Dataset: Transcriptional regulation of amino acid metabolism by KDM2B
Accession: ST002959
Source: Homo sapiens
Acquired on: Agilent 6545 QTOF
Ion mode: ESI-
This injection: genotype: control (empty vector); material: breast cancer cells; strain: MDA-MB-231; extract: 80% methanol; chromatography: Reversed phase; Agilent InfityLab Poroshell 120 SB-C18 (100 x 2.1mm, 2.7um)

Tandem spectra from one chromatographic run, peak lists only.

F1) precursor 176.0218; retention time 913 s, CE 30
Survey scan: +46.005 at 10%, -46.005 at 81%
ms2 <- data.frame(mz = c(92.9946, 113.0006, 118.9648, 130.0167, 131.0137, 146.9609, 147.9630, 154.9915, 160.9758, 176.0206),
  intensity = c(27.83, 22.60, 15.10, 16.92, 15.69, 100.00, 8.44, 7.58, 6.16, 13.40))

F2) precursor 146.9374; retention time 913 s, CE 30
ms2 <- data.frame(mz = c(50.4536, 51.1567, 52.5856, 67.4981, 71.4926),
  intensity = c(46.80, 41.41, 49.88, 46.02, 100.00))

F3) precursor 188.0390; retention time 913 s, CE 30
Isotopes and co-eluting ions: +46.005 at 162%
ms2 <- data.frame(mz = c(57.9968, 58.9931, 72.9638, 99.9243, 100.9516, 125.0959, 144.9424, 166.9917, 180.7892),
  intensity = c(47.78, 49.61, 28.47, 26.10, 100.00, 34.94, 31.67, 33.67, 26.93))

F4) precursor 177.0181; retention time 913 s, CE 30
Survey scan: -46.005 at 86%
ms2 <- data.frame(mz = c(71.9975, 92.9946, 102.0036, 113.0007, 115.0190, 130.0167, 131.0141, 132.0120, 147.0083, 177.0187),
  intensity = c(15.17, 90.53, 13.51, 92.43, 18.07, 18.38, 66.41, 100.00, 11.71, 52.25))

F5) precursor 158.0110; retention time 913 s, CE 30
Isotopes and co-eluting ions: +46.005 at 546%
ms2 <- data.frame(mz = c(86.9921, 92.9947, 102.9878, 105.0158, 113.0589, 114.9876, 129.0201, 130.0153, 131.0124, 158.0110),
  intensity = c(2.98, 3.23, 5.82, 2.26, 2.66, 10.98, 8.79, 100.00, 99.80, 22.57))

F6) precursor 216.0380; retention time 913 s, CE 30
ms2 <- data.frame(mz = c(59.0125, 85.0125, 86.0085, 87.0051, 133.0090, 143.0348, 171.0305, 198.0274, 199.0224, 216.0385),
  intensity = c(2.38, 2.45, 11.94, 5.61, 1.83, 4.52, 14.50, 2.23, 6.04, 100.00))

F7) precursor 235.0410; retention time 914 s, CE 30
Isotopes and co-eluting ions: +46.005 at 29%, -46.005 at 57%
ms2 <- data.frame(mz = c(89.0034, 102.0036, 102.9997, 159.0080, 188.0389, 189.0364, 194.9862, 214.9946, 217.0331, 218.0312),
  intensity = c(12.90, 20.15, 100.00, 15.66, 21.97, 44.70, 10.90, 21.63, 37.04, 58.74))

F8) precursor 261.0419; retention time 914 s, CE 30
ms2 <- data.frame(mz = c(129.0198, 130.0166, 131.0123, 216.0387, 217.0328, 218.0309, 219.0266, 243.0306, 244.0255, 261.0435),
  intensity = c(25.49, 100.00, 60.45, 2.72, 14.84, 25.29, 3.47, 9.24, 9.42, 8.76))

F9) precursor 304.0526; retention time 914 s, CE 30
ms2 <- data.frame(mz = c(129.0198, 130.0162, 131.0123, 172.0296, 173.0271, 174.0222, 175.0197, 261.0405, 286.0409, 287.0397),
  intensity = c(16.13, 28.49, 14.44, 17.74, 100.00, 99.61, 23.61, 23.08, 59.72, 89.60))

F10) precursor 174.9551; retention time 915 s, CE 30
ms2 <- data.frame(mz = c(81.1100, 111.0052, 118.9646, 130.0153, 146.9608, 154.9915, 160.9753, 174.9549),
  intensity = c(1.66, 2.44, 9.92, 3.08, 100.00, 6.24, 9.48, 11.07))

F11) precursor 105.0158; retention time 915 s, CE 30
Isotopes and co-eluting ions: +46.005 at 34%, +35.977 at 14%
ms2 <- data.frame(mz = c(53.4108, 70.6836),
  intensity = c(25.73, 100.00))

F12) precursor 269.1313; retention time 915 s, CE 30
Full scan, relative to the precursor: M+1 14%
ms2 <- data.frame(mz = c(58.0505, 62.9628, 164.9957, 185.0024, 188.9969, 209.0018, 220.9830, 228.9902, 248.9977, 269.1318),
  intensity = c(2.58, 100.00, 5.09, 2.65, 3.25, 2.79, 3.40, 11.36, 10.42, 96.24))

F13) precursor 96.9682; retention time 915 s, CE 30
ms2 <- data.frame(mz = c(50.3782, 54.8472, 71.5816, 72.1694, 78.9574, 79.9556),
  intensity = c(2.26, 2.57, 2.18, 4.82, 100.00, 4.10))

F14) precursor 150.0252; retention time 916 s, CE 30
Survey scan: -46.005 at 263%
ms2 <- data.frame(mz = c(78.9987, 104.0193, 105.0158, 129.0198, 130.0166, 131.0122),
  intensity = c(6.97, 57.18, 100.00, 7.36, 64.40, 80.86))

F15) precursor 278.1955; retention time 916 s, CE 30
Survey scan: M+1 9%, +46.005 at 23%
ms2 <- data.frame(mz = c(131.0122, 234.1877, 235.1903, 236.1925),
  intensity = c(1.14, 100.00, 30.69, 1.64))

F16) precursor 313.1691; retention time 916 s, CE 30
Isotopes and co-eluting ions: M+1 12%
ms2 <- data.frame(mz = c(74.9896, 91.0209, 234.1876, 235.1904, 252.9900, 268.2378, 272.9964, 277.1937, 292.9838, 295.2272),
  intensity = c(6.74, 41.19, 100.00, 9.74, 6.05, 6.50, 4.98, 26.15, 4.79, 4.68))

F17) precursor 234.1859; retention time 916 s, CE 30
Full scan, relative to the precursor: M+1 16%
ms2 <- data.frame(mz = c(89.0034, 102.0036, 102.9997, 188.0396, 189.0361, 214.9942, 217.0363, 234.1877),
  intensity = c(0.54, 1.34, 4.41, 1.30, 0.92, 0.63, 0.94, 100.00))

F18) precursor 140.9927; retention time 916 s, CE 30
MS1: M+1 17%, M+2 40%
ms2 <- data.frame(mz = c(57.3479, 62.9381, 63.6642, 63.8254),
  intensity = c(97.95, 94.53, 100.00, 92.58))

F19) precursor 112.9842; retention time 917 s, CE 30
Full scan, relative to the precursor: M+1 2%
ms2 <- data.frame(mz = c(58.6623, 67.1946, 68.9943, 71.4347, 71.8841, 77.2481, 112.9848),
  intensity = c(2.86, 2.77, 100.00, 2.84, 3.73, 2.72, 3.17))

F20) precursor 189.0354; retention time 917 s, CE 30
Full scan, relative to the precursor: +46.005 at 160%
ms2 <- data.frame(mz = c(57.9970, 58.9931, 87.0067, 100.9514, 101.9509, 144.9424, 169.0075),
  intensity = c(54.93, 100.00, 9.37, 56.98, 31.30, 19.74, 15.05))

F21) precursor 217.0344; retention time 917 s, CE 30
ms2 <- data.frame(mz = c(85.0125, 86.0083, 87.0051, 143.0364, 144.0314, 171.0304, 172.0275, 199.0239, 200.0194, 217.0329),
  intensity = c(1.16, 6.83, 8.58, 1.94, 3.57, 4.17, 13.62, 2.73, 3.10, 100.00))

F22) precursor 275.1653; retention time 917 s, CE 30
ms2 <- data.frame(mz = c(129.0199, 130.0153, 131.0123, 143.0347, 144.0314, 145.0284, 231.0518, 231.1749, 232.0474, 275.1654),
  intensity = c(12.68, 58.79, 36.13, 5.83, 26.49, 17.22, 9.81, 24.94, 17.60, 100.00))

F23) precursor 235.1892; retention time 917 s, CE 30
ms2 <- data.frame(mz = c(89.0034, 102.9997, 104.0196, 159.0065, 174.0224, 189.0363, 214.9942, 217.0330, 218.0312, 235.1903),
  intensity = c(1.85, 11.43, 1.44, 1.92, 2.39, 5.12, 2.28, 5.00, 8.56, 100.00))

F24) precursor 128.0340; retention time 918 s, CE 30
ms2 <- data.frame(mz = c(60.4873, 70.2231, 84.1888, 94.1789, 128.0344),
  intensity = c(46.68, 50.05, 44.97, 45.95, 100.00))

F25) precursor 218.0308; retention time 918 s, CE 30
ms2 <- data.frame(mz = c(70.9884, 86.0085, 87.0052, 144.0308, 145.0288, 172.0273, 173.0225, 200.0195, 201.0159, 218.0310),
  intensity = c(0.73, 3.37, 7.44, 1.97, 1.86, 6.09, 7.53, 2.43, 1.37, 100.00))

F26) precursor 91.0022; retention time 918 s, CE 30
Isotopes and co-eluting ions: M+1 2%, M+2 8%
ms2 <- data.frame(mz = c(50.9260, 62.0385, 72.9591),
  intensity = c(94.39, 100.00, 84.11))

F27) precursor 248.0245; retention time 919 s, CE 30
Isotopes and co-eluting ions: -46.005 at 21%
ms2 <- data.frame(mz = c(103.0006, 173.0270, 174.0241, 175.0193, 202.0198, 203.0147, 217.0360, 218.0306, 219.0266, 220.0298),
  intensity = c(16.70, 20.62, 91.75, 59.77, 100.00, 60.64, 17.40, 48.49, 32.64, 14.77))

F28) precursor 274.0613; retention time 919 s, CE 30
ms2 <- data.frame(mz = c(129.0198, 130.0153, 131.0123, 143.0350, 144.0314, 145.0283, 230.0560, 231.0516, 231.1747, 232.0481),
  intensity = c(62.30, 100.00, 30.42, 33.42, 55.22, 13.43, 10.28, 31.69, 73.68, 11.11))

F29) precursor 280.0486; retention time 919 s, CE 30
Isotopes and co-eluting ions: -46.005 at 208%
ms2 <- data.frame(mz = c(130.0162, 131.0122, 148.0262, 149.0238, 218.0313, 219.0265, 234.1844, 235.1908, 236.1927, 240.9882),
  intensity = c(20.30, 42.58, 10.89, 18.49, 24.93, 21.13, 19.67, 20.40, 100.00, 8.35))

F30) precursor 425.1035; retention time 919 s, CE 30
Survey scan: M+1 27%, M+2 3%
ms2 <- data.frame(mz = c(364.9865, 381.1105, 382.1147, 425.1076),
  intensity = c(1.02, 100.00, 13.17, 40.77))

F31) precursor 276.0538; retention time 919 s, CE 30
ms2 <- data.frame(mz = c(130.0166, 131.0122, 134.0362, 144.0313, 145.0283, 231.1747, 232.0472, 233.0424, 234.1877, 276.0546),
  intensity = c(14.40, 21.19, 2.06, 6.81, 10.21, 7.06, 5.39, 3.14, 100.00, 1.87))

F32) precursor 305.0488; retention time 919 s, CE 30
ms2 <- data.frame(mz = c(130.0165, 131.0120, 173.0268, 174.0241, 175.0192, 261.0435, 262.0380, 286.0419, 287.0388, 288.0336),
  intensity = c(15.87, 14.07, 35.82, 100.00, 47.12, 11.72, 13.78, 11.67, 49.19, 39.70))

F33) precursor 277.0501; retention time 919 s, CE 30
ms2 <- data.frame(mz = c(127.1120, 130.0167, 131.0123, 134.0363, 144.0314, 145.0284, 232.0473, 233.0430, 234.1877, 235.1903),
  intensity = c(1.15, 2.80, 11.00, 2.82, 1.10, 5.24, 1.24, 2.05, 100.00, 6.74))

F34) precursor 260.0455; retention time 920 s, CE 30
ms2 <- data.frame(mz = c(128.0234, 129.0198, 130.0167, 131.0123, 216.0383, 217.0327, 218.0308, 242.0343, 243.0307, 260.0463),
  intensity = c(4.59, 57.23, 100.00, 26.27, 10.09, 25.22, 8.05, 6.99, 11.76, 6.87))

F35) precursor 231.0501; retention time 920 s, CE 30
ms2 <- data.frame(mz = c(86.0085, 87.0051, 100.0248, 101.0209, 115.9193, 190.9915, 200.0194, 210.9992, 214.0347, 231.0515),
  intensity = c(6.63, 5.28, 3.40, 3.48, 2.92, 3.00, 1.74, 3.88, 1.75, 100.00))

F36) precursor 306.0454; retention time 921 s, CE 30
ms2 <- data.frame(mz = c(130.0154, 131.0121, 173.0266, 174.0241, 175.0192, 244.0292, 262.0384, 287.0398, 288.0334, 289.0326),
  intensity = c(13.29, 19.82, 12.32, 93.80, 100.00, 11.61, 17.69, 20.42, 64.70, 25.00))

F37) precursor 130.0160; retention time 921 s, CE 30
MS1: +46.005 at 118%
ms2 <- data.frame(mz = c(66.3603, 72.2969, 73.5520, 85.1636, 94.2760, 99.6483),
  intensity = c(100.00, 95.37, 99.81, 95.27, 96.01, 94.81))

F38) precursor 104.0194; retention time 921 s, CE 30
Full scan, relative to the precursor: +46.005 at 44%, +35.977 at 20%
ms2 <- data.frame(mz = c(59.9250, 61.9395, 70.7384, 71.7047, 83.8309, 89.7310, 94.7659),
  intensity = c(50.63, 49.83, 51.56, 100.00, 58.89, 46.97, 50.39))

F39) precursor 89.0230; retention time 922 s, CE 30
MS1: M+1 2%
ms2 <- data.frame(mz = c(53.4119, 59.4696, 68.0826, 84.0695, 89.0231),
  intensity = c(9.39, 8.69, 12.10, 9.16, 100.00))

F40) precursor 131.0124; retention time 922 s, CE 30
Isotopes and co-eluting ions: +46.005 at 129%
ms2 <- data.frame(mz = c(50.5189, 70.4621, 71.7485, 131.0123),
  intensity = c(100.00, 71.83, 95.51, 83.59))

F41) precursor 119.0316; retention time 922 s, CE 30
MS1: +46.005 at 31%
ms2 <- data.frame(mz = c(62.8624, 72.9609, 80.8315, 111.3321),
  intensity = c(91.89, 100.00, 97.41, 98.14))

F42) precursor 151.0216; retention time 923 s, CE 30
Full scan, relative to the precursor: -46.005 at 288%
ms2 <- data.frame(mz = c(72.9597, 89.0034, 100.9699, 104.0196, 105.0160, 127.1010, 130.0167, 131.0120, 151.0193),
  intensity = c(6.49, 9.66, 6.83, 18.05, 100.00, 5.90, 20.00, 67.48, 14.43))

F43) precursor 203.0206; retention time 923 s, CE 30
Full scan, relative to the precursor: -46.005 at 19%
ms2 <- data.frame(mz = c(129.0198, 130.0167, 156.0178, 157.0152, 158.0108, 160.0270, 174.0239, 182.9879),
  intensity = c(8.16, 19.93, 1.25, 35.50, 100.00, 2.11, 1.42, 1.69))

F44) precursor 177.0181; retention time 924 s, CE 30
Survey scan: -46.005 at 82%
ms2 <- data.frame(mz = c(87.0052, 92.9947, 113.0010, 130.0167, 131.0131, 132.0122, 145.0285, 148.1100, 156.9909, 177.0172),
  intensity = c(11.56, 95.21, 73.63, 24.90, 73.73, 100.00, 12.07, 10.00, 9.55, 74.90))

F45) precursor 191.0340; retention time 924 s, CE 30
ms2 <- data.frame(mz = c(58.9931, 87.9238, 102.9472, 103.9188, 105.0158, 111.0075, 130.0164, 131.0123, 146.9373, 170.9858),
  intensity = c(18.25, 4.32, 100.00, 6.27, 4.39, 4.57, 7.96, 3.13, 29.98, 5.81))

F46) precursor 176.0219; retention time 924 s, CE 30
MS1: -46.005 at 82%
ms2 <- data.frame(mz = c(92.9944, 113.0006, 118.9648, 130.0167, 131.0137, 146.0108, 146.9608, 154.9915, 160.9758, 176.0229),
  intensity = c(21.68, 16.81, 14.22, 10.87, 15.21, 4.87, 100.00, 5.77, 8.23, 15.23))

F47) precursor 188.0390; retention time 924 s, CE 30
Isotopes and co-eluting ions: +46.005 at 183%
ms2 <- data.frame(mz = c(56.0148, 57.9968, 58.9931, 100.9525, 116.9945, 125.0959, 128.9948, 144.9424, 166.9917),
  intensity = c(20.85, 37.50, 35.86, 100.00, 30.71, 34.01, 22.35, 25.00, 32.25))

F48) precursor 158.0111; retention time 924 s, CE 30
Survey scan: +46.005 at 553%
ms2 <- data.frame(mz = c(87.0052, 102.9868, 105.0158, 113.0019, 114.9876, 129.0195, 130.0153, 131.0123, 149.0220, 158.0109),
  intensity = c(3.54, 4.71, 2.82, 2.21, 7.48, 9.38, 99.80, 100.00, 2.24, 23.16))

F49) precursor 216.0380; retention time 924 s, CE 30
ms2 <- data.frame(mz = c(85.0125, 86.0083, 87.0049, 143.0348, 152.9959, 171.0305, 197.0032, 198.0274, 199.0222, 216.0385),
  intensity = c(3.55, 11.15, 5.98, 4.53, 2.00, 13.84, 1.86, 2.14, 7.65, 100.00))

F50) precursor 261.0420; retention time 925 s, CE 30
ms2 <- data.frame(mz = c(129.0198, 130.0166, 131.0123, 216.0378, 217.0356, 218.0308, 219.0266, 243.0305, 244.0289, 261.0431),
  intensity = c(23.40, 100.00, 58.89, 2.33, 17.75, 25.59, 4.28, 9.95, 9.34, 9.74))

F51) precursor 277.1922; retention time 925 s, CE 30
ms2 <- data.frame(mz = c(130.0166, 131.0123, 145.0284, 192.9876, 205.1583, 233.0429, 234.1878, 235.1899, 245.0227, 259.0385),
  intensity = c(7.67, 100.00, 50.78, 6.50, 4.96, 29.05, 93.75, 9.00, 5.72, 7.96))

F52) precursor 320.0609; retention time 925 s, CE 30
ms2 <- data.frame(mz = c(130.0167, 131.0123, 174.0242, 175.0191, 188.0395, 189.0363, 288.0321, 301.0521, 302.0501, 303.0437),
  intensity = c(33.15, 39.97, 100.00, 88.87, 67.24, 60.74, 50.78, 36.67, 88.33, 30.64))

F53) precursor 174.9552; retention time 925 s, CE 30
ms2 <- data.frame(mz = c(72.0892, 111.0041, 118.9649, 129.0198, 130.0167, 146.9593, 154.9915, 155.1508, 160.9761, 174.9558),
  intensity = c(2.48, 1.55, 7.29, 1.37, 2.01, 100.00, 4.75, 1.32, 8.55, 13.68))

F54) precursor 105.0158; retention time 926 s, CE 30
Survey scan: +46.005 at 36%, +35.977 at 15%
ms2 <- data.frame(mz = c(53.1217, 59.9959, 66.7367, 72.9603, 105.0179),
  intensity = c(88.67, 75.05, 76.86, 80.22, 100.00))

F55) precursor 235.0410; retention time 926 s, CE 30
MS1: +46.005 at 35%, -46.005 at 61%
ms2 <- data.frame(mz = c(89.0036, 102.0034, 103.0007, 174.0243, 188.0393, 189.0361, 214.9939, 217.0359, 218.0310, 235.0434),
  intensity = c(14.84, 19.12, 100.00, 11.63, 16.27, 38.57, 19.47, 28.56, 58.98, 12.30))

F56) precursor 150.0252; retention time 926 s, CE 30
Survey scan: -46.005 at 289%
ms2 <- data.frame(mz = c(78.9987, 87.0052, 104.0195, 105.0158, 106.0648, 130.0166, 131.0120),
  intensity = c(6.82, 7.60, 58.89, 85.79, 7.43, 49.98, 100.00))

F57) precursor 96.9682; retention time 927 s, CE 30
ms2 <- data.frame(mz = c(68.8483, 70.6481, 78.9574, 79.9556),
  intensity = c(2.31, 1.89, 100.00, 6.13))

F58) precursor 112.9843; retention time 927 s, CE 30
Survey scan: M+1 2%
ms2 <- data.frame(mz = c(54.3782, 59.3597, 68.9943, 70.3769),
  intensity = c(2.21, 2.54, 100.00, 8.78))

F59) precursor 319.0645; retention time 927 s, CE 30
ms2 <- data.frame(mz = c(130.0167, 173.0270, 174.0246, 175.0193, 188.0401, 214.9942, 278.9886, 287.0396, 301.0520, 302.0498),
  intensity = c(32.91, 37.89, 100.00, 46.41, 57.18, 39.40, 39.79, 27.37, 73.44, 67.38))

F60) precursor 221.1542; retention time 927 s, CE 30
ms2 <- data.frame(mz = c(58.9931, 89.0036, 131.0123, 145.0284, 154.9915, 175.0192, 176.0181, 185.8742, 191.0134, 221.1545),
  intensity = c(1.18, 6.16, 4.81, 1.50, 1.05, 17.87, 1.96, 1.04, 1.81, 100.00))
